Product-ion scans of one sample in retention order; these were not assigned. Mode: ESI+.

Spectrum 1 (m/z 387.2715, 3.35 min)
97.9936 (13), 177.0373 (15), 178.1202 (30), 195.1173 (17), 204.8936 (15), 205.1289 (100), 238.9050 (14), 240.0924 (16), 258.0972 (17), 285.1148 (19)

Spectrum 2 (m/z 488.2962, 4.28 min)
189.0021 (17), 200.8958 (13), 246.9787 (14), 250.1281 (15), 285.0007 (11), 301.1632 (11), 323.0373 (12), 469.3247 (15), 470.3099 (13), 488.2975 (100)

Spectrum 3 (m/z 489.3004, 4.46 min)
163.8062 (54), 257.9632 (46), 276.9513 (63), 279.1588 (49), 286.1465 (60), 286.9102 (52), 295.1946 (49), 335.2369 (60), 470.2989 (47), 489.2993 (100)

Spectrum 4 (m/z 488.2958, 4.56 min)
109.0954 (11), 114.0967 (12), 257.0986 (11), 284.1592 (11), 323.7166 (11), 356.9821 (12), 413.2703 (23), 470.2924 (11), 471.2950 (11), 488.2984 (100)

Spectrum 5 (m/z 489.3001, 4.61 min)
144.1054 (19), 161.0650 (19), 166.0908 (22), 175.0777 (19), 186.0461 (20), 265.1703 (17), 371.9633 (28), 413.2601 (37), 470.2928 (43), 489.3012 (100)

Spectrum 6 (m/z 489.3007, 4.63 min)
58.9243 (24), 125.0969 (23), 128.0284 (22), 327.9286 (21), 361.0154 (20), 404.6668 (20), 413.2672 (43), 414.0049 (24), 470.2849 (27), 489.3017 (100)

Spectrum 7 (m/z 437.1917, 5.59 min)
171.0171 (12), 172.9225 (10), 254.9326 (9), 303.1213 (11), 304.1219 (10), 313.1923 (10), 317.1411 (11), 335.1529 (11), 397.2756 (11), 437.1915 (100)

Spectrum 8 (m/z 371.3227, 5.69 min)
95.0853 (13), 124.0897 (18), 242.0305 (14), 243.9921 (14), 248.1264 (13), 268.1402 (15), 268.2597 (100), 269.2663 (23), 270.2670 (14), 285.1181 (15)

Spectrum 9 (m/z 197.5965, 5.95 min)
121.0465 (14), 124.0898 (13), 129.0629 (13), 147.0718 (22), 156.0788 (33), 165.0834 (100), 177.0841 (36), 178.0545 (18), 186.0851 (22), 189.0563 (16)

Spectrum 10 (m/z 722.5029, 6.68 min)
133.0856 (52), 149.0918 (21), 165.0864 (36), 184.0712 (100), 185.0725 (25), 221.1339 (25), 247.2016 (26), 265.1652 (21), 291.2258 (39), 405.2432 (19)

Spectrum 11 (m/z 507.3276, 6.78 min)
98.9858 (14), 155.0651 (12), 171.0534 (13), 212.1408 (12), 219.0666 (12), 277.2223 (14), 293.1759 (13), 293.1981 (12), 389.2200 (14), 507.3297 (100)

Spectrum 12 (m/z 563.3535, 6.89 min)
181.0421 (11), 257.2738 (8), 291.2248 (15), 293.0909 (7), 293.1705 (100), 294.1701 (19), 295.1787 (8), 326.1746 (7), 432.8933 (10), 561.3880 (16)

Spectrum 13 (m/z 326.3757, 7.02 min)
129.0719 (7), 184.2046 (7), 185.2108 (7), 186.2212 (70), 187.2214 (13), 197.1132 (7), 207.0188 (7), 214.2479 (7), 310.3809 (9), 326.3754 (100)

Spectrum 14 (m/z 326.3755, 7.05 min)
95.0936 (12), 138.0081 (11), 160.0878 (14), 175.1172 (12), 186.2193 (71), 187.2310 (16), 192.9908 (13), 194.0084 (14), 268.0818 (14), 326.3730 (100)

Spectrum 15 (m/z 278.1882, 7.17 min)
105.0720 (10), 121.0292 (10), 125.0992 (11), 149.0218 (100), 150.0294 (9), 209.1205 (10), 234.1266 (28), 245.0987 (10), 249.1469 (17), 256.1241 (11)

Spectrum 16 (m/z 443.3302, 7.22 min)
115.0944 (14), 140.0634 (16), 149.0201 (15), 171.1131 (14), 180.1024 (15), 199.0601 (16), 216.9767 (15), 239.2307 (17), 258.1288 (17), 443.3312 (100)

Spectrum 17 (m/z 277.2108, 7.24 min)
121.0311 (12), 132.0173 (12), 145.0901 (12), 149.0235 (100), 164.9247 (11), 186.1274 (21), 201.1945 (15), 205.0956 (17), 207.0988 (12), 234.1258 (58)

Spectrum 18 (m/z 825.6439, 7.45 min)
165.0115 (9), 165.9064 (13), 184.0715 (100), 184.1060 (12), 204.0895 (12), 278.1664 (12), 564.3577 (10), 598.2419 (11), 649.4933 (10), 767.6096 (10)

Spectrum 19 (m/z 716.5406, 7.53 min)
133.0862 (30), 177.1088 (16), 184.0710 (100), 197.2267 (15), 282.2766 (35), 329.2987 (13), 575.4974 (25), 576.5079 (17), 577.5181 (17), 578.5244 (17)

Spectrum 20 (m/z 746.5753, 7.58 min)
184.0707 (100), 184.1002 (7), 185.0729 (8), 229.1263 (5), 249.2642 (5), 294.9278 (5), 308.2921 (9), 603.5269 (11), 605.5473 (35), 606.5545 (22)

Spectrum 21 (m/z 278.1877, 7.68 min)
80.9033 (15), 105.0696 (17), 121.0617 (16), 149.0217 (100), 149.0529 (16), 149.0990 (15), 158.1070 (14), 182.0846 (13), 218.0997 (13), 234.1265 (39)

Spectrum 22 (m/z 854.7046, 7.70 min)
126.0503 (11), 126.9893 (11), 147.8904 (12), 184.0718 (100), 185.0784 (12), 204.0875 (15), 328.0259 (11), 421.4070 (12), 487.2517 (12), 605.4639 (11)

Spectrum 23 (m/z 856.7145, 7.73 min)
174.1426 (10), 184.0717 (100), 185.0753 (20), 204.0842 (19), 212.9493 (10), 311.2780 (10), 343.1402 (11), 417.0643 (10), 603.4992 (11), 795.6278 (10)

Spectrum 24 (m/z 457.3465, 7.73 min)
106.0363 (11), 147.0528 (12), 172.0896 (11), 239.0925 (10), 258.0459 (15), 261.2713 (14), 295.1601 (10), 352.3513 (11), 378.9577 (10), 457.3497 (100)

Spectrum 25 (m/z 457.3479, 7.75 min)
99.0451 (9), 123.0380 (8), 181.0502 (21), 191.1670 (9), 202.0412 (8), 210.0902 (10), 226.1694 (9), 282.2322 (10), 395.1468 (9), 457.3477 (100)

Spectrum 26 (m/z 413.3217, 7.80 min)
125.0599 (12), 153.0540 (100), 165.0934 (9), 173.0507 (10), 184.0703 (9), 185.0768 (12), 192.9578 (9), 198.0969 (10), 227.1242 (9), 413.3194 (51)

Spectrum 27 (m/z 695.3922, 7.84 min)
108.0868 (17), 192.1332 (15), 277.1598 (17), 337.1906 (15), 342.1804 (14), 386.2757 (15), 581.4670 (15), 593.5263 (15), 693.1155 (15), 695.3946 (100)

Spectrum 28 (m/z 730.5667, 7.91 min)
133.0854 (21), 161.1179 (8), 177.1095 (11), 184.0712 (100), 299.2943 (9), 335.2234 (10), 338.2713 (8), 418.2981 (8), 419.3065 (8), 421.2522 (27)

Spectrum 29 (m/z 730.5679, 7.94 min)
133.0851 (17), 141.1635 (10), 177.1110 (16), 184.0718 (100), 185.0740 (14), 296.3002 (11), 418.2934 (16), 419.3651 (12), 421.2463 (13), 591.5648 (19)

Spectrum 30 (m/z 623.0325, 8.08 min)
123.1195 (18), 184.0705 (21), 193.2475 (18), 199.1527 (16), 245.1483 (17), 321.1785 (17), 477.9913 (22), 540.0062 (42), 621.3558 (23), 623.0345 (100)

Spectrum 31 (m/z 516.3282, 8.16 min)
202.1199 (20), 230.1161 (13), 248.1263 (56), 249.1306 (12), 266.1374 (35), 344.1794 (13), 404.2059 (35), 405.2053 (19), 456.3067 (57), 516.3268 (100)

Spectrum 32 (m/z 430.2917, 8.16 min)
121.1012 (13), 167.0696 (13), 184.0700 (20), 203.1733 (15), 239.0928 (15), 251.1103 (13), 318.1688 (40), 319.1660 (23), 428.3397 (36), 430.2896 (100)

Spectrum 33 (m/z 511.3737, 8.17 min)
147.0434 (11), 174.1280 (19), 202.1218 (44), 220.1315 (28), 221.1221 (12), 230.1169 (42), 231.1260 (15), 248.1270 (100), 249.1261 (32), 266.1362 (45)

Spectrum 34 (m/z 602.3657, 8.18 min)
123.0425 (14), 184.0724 (14), 197.0130 (15), 256.1276 (12), 274.1430 (21), 275.1415 (14), 292.1512 (26), 348.2130 (12), 542.3460 (23), 602.3625 (100)

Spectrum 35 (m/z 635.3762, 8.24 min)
149.0749 (15), 184.0708 (21), 231.1561 (17), 233.0821 (22), 269.0976 (21), 314.2169 (16), 463.2313 (24), 575.3516 (41), 576.3489 (16), 635.3779 (100)

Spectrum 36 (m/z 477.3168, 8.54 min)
149.0457 (14), 153.0553 (51), 171.0622 (25), 237.1387 (11), 253.0647 (23), 363.7250 (15), 365.1929 (52), 417.2913 (21), 418.3225 (12), 477.3174 (100)

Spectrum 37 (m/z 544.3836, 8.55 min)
136.1163 (16), 179.0688 (40), 183.0654 (27), 185.0829 (65), 207.0621 (26), 225.0716 (100), 226.0774 (29), 254.1430 (19), 281.1370 (40), 370.2511 (22)

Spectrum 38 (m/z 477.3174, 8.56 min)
135.0448 (24), 153.0535 (100), 154.0544 (14), 171.0647 (36), 201.1551 (13), 253.0668 (17), 305.1764 (16), 365.1880 (72), 417.2991 (22), 477.3166 (93)

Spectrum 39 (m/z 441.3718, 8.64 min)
109.1014 (16), 149.1331 (24), 164.9911 (14), 181.0474 (15), 182.0632 (14), 184.0723 (16), 187.1567 (14), 191.1795 (18), 423.3494 (14), 441.3684 (100)

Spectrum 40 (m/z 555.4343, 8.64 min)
181.1337 (19), 185.0819 (27), 197.0809 (56), 234.1105 (35), 236.1253 (100), 254.1365 (59), 391.3090 (27), 551.2366 (17), 552.3530 (18), 553.3514 (18)

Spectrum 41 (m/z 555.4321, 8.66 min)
163.1072 (31), 197.0798 (29), 208.1322 (23), 223.0619 (28), 234.1077 (32), 236.1263 (100), 239.0865 (23), 252.1204 (36), 254.1351 (61), 553.3579 (28)

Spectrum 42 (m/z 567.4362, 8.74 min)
135.0447 (15), 175.1278 (12), 181.0467 (14), 200.1337 (12), 202.1194 (39), 248.1256 (100), 249.1277 (20), 250.1409 (13), 266.1367 (59), 267.1349 (13)

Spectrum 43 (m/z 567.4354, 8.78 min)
144.0640 (12), 200.1233 (12), 202.1203 (18), 220.1314 (22), 230.1135 (20), 248.1267 (100), 249.1290 (11), 266.1363 (73), 439.2912 (10), 564.3507 (11)

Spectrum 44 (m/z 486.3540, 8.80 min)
102.0566 (16), 122.1028 (18), 127.1529 (16), 151.0691 (14), 156.1413 (17), 283.1615 (14), 374.2266 (53), 374.2864 (25), 375.2274 (27), 486.3517 (100)

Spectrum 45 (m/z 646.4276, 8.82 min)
223.0970 (12), 241.1034 (13), 283.1128 (11), 320.1496 (29), 346.1658 (12), 391.2859 (12), 587.4195 (11), 589.3821 (12), 644.4125 (60), 646.4299 (100)

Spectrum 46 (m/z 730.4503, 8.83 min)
173.0769 (16), 184.0717 (100), 276.1613 (17), 306.1656 (19), 324.1817 (21), 366.1843 (19), 391.2784 (34), 476.3490 (24), 728.4866 (20), 730.4462 (76)

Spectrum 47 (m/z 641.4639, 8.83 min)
234.1417 (18), 235.1518 (16), 280.1536 (100), 281.1572 (35), 283.1152 (14), 320.1473 (80), 376.2169 (17), 391.2930 (16), 477.3220 (29), 584.3885 (14)

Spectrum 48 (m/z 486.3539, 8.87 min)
138.9249 (9), 167.0662 (20), 262.1048 (14), 360.3853 (8), 374.2281 (94), 375.2352 (32), 376.2306 (8), 376.2888 (8), 446.1954 (9), 486.3526 (100)

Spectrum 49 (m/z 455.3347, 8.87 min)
107.0539 (11), 125.0604 (16), 132.8363 (13), 137.0617 (11), 153.0533 (100), 154.0582 (10), 189.0131 (17), 301.1402 (51), 413.2695 (16), 414.2558 (10)

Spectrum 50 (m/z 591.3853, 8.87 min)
125.0840 (7), 140.0693 (17), 146.0903 (7), 287.1458 (7), 324.9552 (7), 391.2746 (7), 479.2620 (22), 480.2674 (9), 588.4808 (7), 591.3842 (100)

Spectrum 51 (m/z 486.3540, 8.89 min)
139.0796 (8), 149.0239 (8), 168.0770 (8), 262.1051 (23), 291.1172 (8), 374.2287 (85), 375.2325 (28), 376.2357 (15), 444.4044 (8), 486.3545 (100)

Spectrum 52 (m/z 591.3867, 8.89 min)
127.0991 (13), 245.1126 (13), 363.2779 (12), 370.1868 (13), 377.2766 (14), 388.8386 (14), 413.2838 (14), 462.3021 (13), 479.2592 (40), 591.3865 (100)

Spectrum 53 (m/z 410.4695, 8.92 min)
109.0747 (11), 122.1072 (10), 184.0694 (22), 186.2189 (15), 189.0142 (12), 217.0619 (11), 275.1083 (9), 301.1389 (10), 328.1629 (10), 410.4683 (100)

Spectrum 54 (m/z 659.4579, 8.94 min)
112.1117 (6), 228.1385 (6), 274.1387 (6), 292.1543 (12), 334.1202 (8), 353.2040 (8), 465.3312 (13), 599.4403 (19), 600.4438 (6), 659.4584 (100)

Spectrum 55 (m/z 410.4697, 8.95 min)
109.1068 (6), 125.0027 (7), 184.0730 (14), 187.2354 (7), 189.0154 (13), 242.2840 (9), 264.2632 (7), 302.1402 (6), 306.1475 (6), 410.4689 (100)

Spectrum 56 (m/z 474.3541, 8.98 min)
124.0854 (12), 125.0587 (15), 151.0765 (12), 153.0545 (14), 171.0608 (26), 305.1241 (15), 361.1920 (42), 362.2288 (58), 363.2310 (19), 474.3540 (100)

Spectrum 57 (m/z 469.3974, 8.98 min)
136.1115 (26), 150.0899 (37), 155.1024 (39), 164.1046 (83), 168.1028 (32), 182.1163 (76), 210.1099 (100), 211.1134 (25), 228.1209 (36), 361.1898 (22)

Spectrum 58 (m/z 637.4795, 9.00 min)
165.1095 (19), 184.0748 (15), 278.1341 (25), 301.1441 (15), 317.1825 (34), 335.1947 (100), 353.2068 (35), 465.3266 (19), 466.3343 (15), 477.3216 (24)

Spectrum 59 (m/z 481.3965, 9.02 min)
149.0931 (27), 155.0106 (19), 167.1052 (21), 176.1057 (55), 194.1153 (88), 204.1024 (24), 212.1241 (21), 213.1241 (24), 222.1093 (100), 240.1214 (41)

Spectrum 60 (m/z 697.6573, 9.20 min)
149.0411 (14), 287.0866 (16), 307.0776 (24), 321.2576 (14), 323.1124 (38), 357.9673 (16), 359.1809 (14), 360.3208 (100), 361.3263 (48), 429.2046 (16)

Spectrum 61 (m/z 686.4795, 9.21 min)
189.0871 (13), 205.0781 (19), 233.0774 (14), 251.0897 (73), 252.0956 (15), 269.1002 (100), 270.1019 (25), 308.1495 (12), 311.1105 (13), 325.1624 (45)

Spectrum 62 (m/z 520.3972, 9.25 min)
190.1242 (16), 191.1062 (47), 208.1282 (13), 232.1313 (18), 250.1417 (100), 251.1460 (25), 278.1378 (16), 296.1446 (23), 408.2648 (17), 520.3912 (16)

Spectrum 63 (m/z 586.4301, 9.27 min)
165.0529 (25), 181.0473 (34), 193.0467 (33), 207.0646 (26), 209.0764 (32), 211.0587 (67), 213.0727 (100), 225.0748 (90), 229.0709 (54), 253.0690 (57)

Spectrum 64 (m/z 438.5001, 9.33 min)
107.0911 (2), 121.0794 (2), 170.9992 (3), 214.2498 (4), 242.2812 (5), 295.1095 (3), 363.2935 (3), 395.1635 (2), 433.1381 (2), 438.5021 (100)

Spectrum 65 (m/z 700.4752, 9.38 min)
211.0193 (7), 274.1335 (11), 279.1570 (7), 285.0955 (9), 320.1481 (21), 321.1551 (7), 394.2246 (8), 588.3531 (9), 640.4598 (9), 700.4764 (100)

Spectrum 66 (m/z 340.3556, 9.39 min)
109.0706 (13), 150.1471 (12), 157.1564 (10), 161.1333 (12), 179.1410 (13), 201.1356 (10), 252.1287 (10), 299.2349 (12), 338.3345 (11), 340.3546 (100)

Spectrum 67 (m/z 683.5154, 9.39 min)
233.0806 (19), 251.0889 (100), 252.0941 (10), 269.0995 (63), 270.1019 (14), 306.1305 (13), 308.1475 (82), 325.1610 (34), 364.2117 (25), 519.3672 (14)

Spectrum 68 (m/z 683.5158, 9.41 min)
233.0770 (16), 251.0889 (69), 252.0949 (14), 269.1003 (100), 306.1304 (19), 308.1466 (72), 309.1526 (15), 325.1605 (45), 382.2207 (13), 519.3626 (14)

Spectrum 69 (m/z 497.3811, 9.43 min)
109.0661 (30), 110.0880 (14), 137.0593 (20), 153.0533 (31), 169.1946 (14), 181.0492 (100), 182.0519 (25), 183.0516 (14), 323.1447 (14), 495.3448 (14)

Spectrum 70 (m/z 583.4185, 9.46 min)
107.0509 (6), 161.0595 (9), 179.0689 (19), 189.0545 (12), 197.0807 (18), 207.0646 (23), 208.0630 (13), 225.0744 (100), 226.0777 (18), 264.1165 (12)

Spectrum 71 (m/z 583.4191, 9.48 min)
133.0668 (9), 161.0585 (12), 179.0688 (18), 189.0537 (9), 207.0644 (38), 208.0647 (13), 225.0745 (100), 226.0768 (17), 264.1205 (9), 281.1378 (12)

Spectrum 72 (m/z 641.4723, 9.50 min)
133.0878 (20), 163.0735 (40), 181.0486 (46), 193.0848 (21), 209.0782 (20), 225.0811 (32), 235.0591 (17), 253.0703 (100), 254.0725 (28), 391.3055 (37)

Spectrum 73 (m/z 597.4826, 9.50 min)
179.0688 (6), 192.1344 (7), 197.0793 (5), 207.0622 (24), 225.0739 (100), 226.0758 (6), 262.1055 (11), 264.1205 (32), 265.1225 (7), 281.1375 (13)

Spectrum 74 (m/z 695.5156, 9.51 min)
206.0848 (13), 251.0868 (33), 269.0983 (16), 274.1437 (23), 320.1484 (100), 321.1482 (33), 376.2102 (26), 394.2206 (21), 692.4579 (24), 693.4552 (25)

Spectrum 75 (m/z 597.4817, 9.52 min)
192.1376 (12), 207.0637 (48), 225.0737 (100), 262.1035 (28), 264.1213 (77), 265.1240 (12), 280.1155 (9), 281.1358 (26), 282.1279 (8), 595.4560 (12)

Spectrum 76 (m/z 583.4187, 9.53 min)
137.0966 (22), 179.0663 (30), 190.1229 (18), 207.0629 (54), 225.0739 (100), 264.1183 (77), 268.3129 (18), 282.1378 (22), 282.3092 (21), 581.3787 (48)

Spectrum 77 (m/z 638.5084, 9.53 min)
181.0455 (48), 253.0697 (100), 264.2659 (33), 283.2652 (27), 349.2799 (24), 442.2864 (23), 510.5687 (32), 601.4796 (28), 635.4482 (63), 636.4498 (25)

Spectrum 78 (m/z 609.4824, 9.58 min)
150.0862 (15), 174.1253 (17), 204.1352 (94), 239.0498 (21), 249.1484 (13), 276.1203 (100), 277.1227 (28), 294.1278 (13), 606.4052 (16), 607.4056 (16)

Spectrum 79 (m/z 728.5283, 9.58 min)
207.0958 (16), 251.1195 (15), 279.0844 (100), 280.0866 (20), 297.0944 (96), 298.0953 (13), 299.1062 (13), 336.1397 (20), 337.1392 (13), 448.2973 (13)

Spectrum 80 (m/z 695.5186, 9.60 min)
256.1306 (8), 274.1411 (10), 292.1506 (7), 302.1366 (12), 320.1471 (100), 321.1494 (22), 338.1571 (7), 376.2103 (14), 377.2145 (4), 394.2219 (8)

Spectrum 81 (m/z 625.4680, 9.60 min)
130.0974 (41), 163.0728 (26), 181.0479 (42), 191.0675 (37), 207.0653 (28), 235.0568 (26), 253.0694 (100), 282.3193 (33), 622.0332 (50), 623.0355 (44)

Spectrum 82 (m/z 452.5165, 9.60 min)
110.1092 (8), 151.1425 (8), 172.0950 (8), 209.0775 (9), 213.0801 (8), 221.1133 (8), 316.1827 (9), 390.1450 (8), 441.1002 (11), 452.5176 (100)

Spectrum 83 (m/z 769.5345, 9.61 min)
121.1055 (15), 164.0077 (21), 184.0719 (100), 208.9884 (14), 345.2150 (16), 389.2023 (15), 519.3671 (22), 627.5479 (16), 628.5396 (26), 769.5350 (42)

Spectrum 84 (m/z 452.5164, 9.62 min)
95.0860 (11), 135.1141 (10), 178.1342 (11), 227.1274 (10), 228.2743 (13), 242.2797 (10), 315.1553 (11), 407.3833 (12), 419.3958 (12), 452.5169 (100)

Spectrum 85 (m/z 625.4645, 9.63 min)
153.0524 (23), 163.0759 (25), 181.0478 (66), 207.0608 (33), 209.0811 (38), 235.0568 (30), 253.0689 (100), 254.0689 (35), 622.0306 (40), 623.0271 (30)

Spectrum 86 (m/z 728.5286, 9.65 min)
207.1006 (13), 235.0936 (18), 261.0708 (13), 279.0841 (100), 280.0869 (15), 297.0931 (92), 298.0964 (25), 336.1387 (14), 425.3178 (12), 728.5320 (16)

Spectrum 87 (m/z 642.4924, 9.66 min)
163.0756 (14), 171.0113 (11), 181.0475 (37), 191.0684 (12), 207.0626 (13), 209.0806 (18), 235.0549 (15), 253.0686 (100), 254.0724 (9), 271.0789 (9)

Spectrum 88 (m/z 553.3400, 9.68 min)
254.2789 (11), 282.3137 (23), 441.2182 (12), 442.2217 (9), 497.2759 (100), 497.3641 (13), 498.2784 (56), 499.2888 (23), 499.4557 (9), 550.6017 (10)

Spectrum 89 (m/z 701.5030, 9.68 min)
256.1330 (12), 293.1549 (12), 302.1303 (13), 309.1604 (14), 320.1456 (15), 376.2219 (16), 413.2913 (12), 605.5348 (14), 641.4627 (15), 701.5054 (100)

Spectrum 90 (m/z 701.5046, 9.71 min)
125.1327 (12), 177.1117 (18), 184.0724 (22), 208.0672 (13), 251.1356 (13), 269.0887 (11), 279.0837 (13), 604.5506 (15), 680.1049 (13), 701.5032 (100)

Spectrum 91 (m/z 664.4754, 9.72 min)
121.0104 (43), 192.9524 (22), 340.8177 (42), 391.3042 (27), 436.2647 (21), 552.3564 (45), 661.4535 (21), 662.4910 (73), 662.7515 (25), 664.4748 (100)

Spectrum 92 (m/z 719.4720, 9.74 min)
117.0928 (10), 162.1164 (10), 184.0729 (100), 200.0153 (10), 282.2776 (15), 285.0964 (15), 577.5191 (16), 578.5225 (11), 658.4644 (10), 719.4712 (77)

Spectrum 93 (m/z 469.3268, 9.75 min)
135.0009 (27), 213.2660 (19), 233.1583 (18), 240.2654 (18), 329.1714 (21), 365.2283 (18), 374.3523 (18), 466.5436 (30), 467.5406 (21), 469.3248 (100)

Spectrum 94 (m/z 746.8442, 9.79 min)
184.0720 (100), 308.2913 (15), 603.5318 (26), 605.5499 (34), 606.5609 (16), 607.5531 (17), 688.5269 (17), 743.5104 (15), 744.5285 (18), 746.8459 (70)

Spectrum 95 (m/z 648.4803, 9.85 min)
264.2656 (46), 265.2695 (25), 282.2787 (34), 286.1405 (100), 304.1487 (44), 322.1623 (48), 350.1525 (23), 378.2239 (53), 406.2243 (57), 490.3526 (46)

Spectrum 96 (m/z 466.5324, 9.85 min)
115.0796 (7), 123.0710 (10), 125.1369 (8), 133.0860 (11), 151.1105 (9), 181.0801 (7), 214.2508 (7), 363.2776 (8), 451.4295 (9), 466.5343 (100)

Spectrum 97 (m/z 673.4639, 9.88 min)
133.9130 (14), 135.0055 (13), 149.0483 (15), 211.2475 (12), 279.0937 (11), 449.2072 (19), 559.5380 (11), 561.3369 (14), 671.4855 (12), 673.4655 (100)

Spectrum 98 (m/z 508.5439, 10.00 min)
107.0829 (15), 113.1307 (13), 121.0969 (12), 162.1316 (12), 223.0924 (14), 249.1142 (13), 427.3535 (15), 470.8556 (14), 506.3455 (14), 508.5407 (100)

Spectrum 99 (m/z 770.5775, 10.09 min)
184.0720 (27), 263.0879 (16), 307.0783 (100), 308.0869 (20), 325.0910 (61), 381.1525 (77), 467.3683 (18), 627.5323 (17), 629.5432 (21), 770.5757 (19)

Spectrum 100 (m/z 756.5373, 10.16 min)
184.0732 (6), 261.0699 (7), 289.0706 (6), 302.1383 (8), 307.0778 (14), 320.1471 (16), 321.1530 (10), 382.1531 (7), 696.5101 (7), 756.5360 (100)

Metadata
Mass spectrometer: maXis
Run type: blank
Project: Rapid Response CF94
